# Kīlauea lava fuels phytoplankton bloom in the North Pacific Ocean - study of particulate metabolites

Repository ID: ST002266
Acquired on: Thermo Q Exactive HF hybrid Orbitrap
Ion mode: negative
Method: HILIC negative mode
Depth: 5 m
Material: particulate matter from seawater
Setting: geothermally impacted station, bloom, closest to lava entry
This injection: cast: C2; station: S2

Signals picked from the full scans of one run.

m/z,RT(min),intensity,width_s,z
134.9809,12.83,4.8e4,14,-
114.9352,12.85,3.5e5,17,-
93.0335,12.85,2.5e5,80,-
132.9834,12.88,2.0e5,28,-
212.8722,12.88,6.1e4,14,-
61.0014,12.90,2.9e5,7,-
240.8960,12.90,7.7e4,31,-
166.9273,12.91,1.5e5,59,-
94.9240,12.91,1.0e5,45,-
197.8076,12.91,7.4e4,32,-
228.0702,12.93,6.3e4,10,-
250.1449,12.93,4.3e4,6,-
272.9246,12.94,9.6e4,38,-
207.9530,12.94,6.2e4,23,-
149.9619,12.96,1.1e5,50,-
291.8690,12.96,9.3e4,14,-
208.9497,12.96,8.2e4,20,-
150.9587,12.98,1.2e5,23,-
133.0174,12.98,9.5e4,13,-
84.0079,12.98,6.8e4,17,-
190.9745,12.99,8.0e4,48,-
168.9245,13.01,7.3e4,32,-
61.1146,13.03,3.5e5,30,-
147.0291,13.03,2.6e5,11,-
136.8908,13.03,2.5e5,12,-
132.9834,13.03,1.9e5,12,-
92.9269,13.03,1.5e5,47,-
171.1384,13.03,1.0e5,36,-
111.0189,13.03,7.3e4,12,-
72.9920,13.03,7.3e4,9,-
233.1545,13.03,7.2e4,21,-
112.9982,13.03,6.4e4,8,-
222.7909,13.03,5.6e4,8,-
138.0188,13.04,1.3e5,45,-
120.0372,13.04,1.3e5,7,-
283.8804,13.04,7.2e4,16,-
88.0029,13.04,6.7e4,14,-
60.8697,13.06,3.6e5,9,-
132.0293,13.06,5.3e4,8,-
73.0283,13.07,3.7e5,11,-
102.0265,13.07,1.4e5,8,-
103.0390,13.07,7.1e4,31,-
301.1634,13.09,1.1e5,10,-
85.0284,13.09,8.3e4,33,-
172.9763,13.09,7.8e4,23,-
99.0076,13.09,7.6e4,8,-
223.9307,13.09,4.6e4,7,-
114.9352,13.11,3.0e5,7,-
323.0292,13.11,2.7e5,10,-
606.0752,13.11,2.1e5,9,-
61.9980,13.11,1.0e5,6,-
117.0911,13.11,5.7e4,13,-
173.8281,13.11,5.3e4,11,-
176.9562,13.12,8.2e4,11,-
133.9842,13.12,8.1e4,20,-
421.0761,13.14,9.7e4,11,-
283.6374,13.14,8.3e4,197,-
164.9388,13.15,2.2e5,100,-
109.0397,13.17,2.2e5,7,-
134.9810,13.18,5.7e4,11,-
98.0237,13.20,9.1e4,31,-
63.9996,13.20,6.8e4,5,-
167.9966,13.22,1.6e5,8,-
138.8592,13.22,5.9e4,13,-
207.9531,13.25,6.4e4,16,-
94.9631,13.27,9.7e4,62,-
129.0912,13.28,1.3e5,28,-
227.2015,13.28,5.4e4,13,-
151.0393,13.30,8.1e4,7,-
133.0174,13.30,7.9e4,12,-
60.8721,13.30,7.7e4,9,-
87.0076,13.30,7.3e4,27,-
228.0700,13.30,5.4e4,6,-
179.0556,13.31,1.9e5,11,-
61.0359,13.31,1.5e5,34,-
197.8076,13.31,1.0e5,16,-
161.0450,13.33,8.0e4,7,-
280.9058,13.33,7.0e4,38,-
221.8006,13.33,6.0e4,11,-
61.0173,13.34,1.7e5,6,-
215.0327,13.34,1.4e5,11,-
102.0549,13.34,6.6e4,24,-
184.9375,13.34,6.5e4,8,-
60.9669,13.36,1.9e5,11,-
60.9566,13.36,1.8e5,19,-
102.9876,13.36,1.4e5,82,-
88.0029,13.36,8.1e4,16,-
208.9496,13.36,7.3e4,19,-
148.1124,13.36,4.9e4,14,-
283.8806,13.38,1.0e5,8,-
94.9240,13.38,6.9e4,5,-
150.9373,13.39,6.2e4,8,-
61.0019,13.41,2.6e5,10,-
61.0096,13.41,1.3e5,30,-
135.9442,13.42,1.9e5,87,-
60.9793,13.42,9.9e4,15,-
233.1547,13.42,7.8e4,22,-
182.9051,13.42,7.7e4,28,-
115.0027,13.44,8.5e4,8,-
111.0190,13.44,6.8e4,17,-
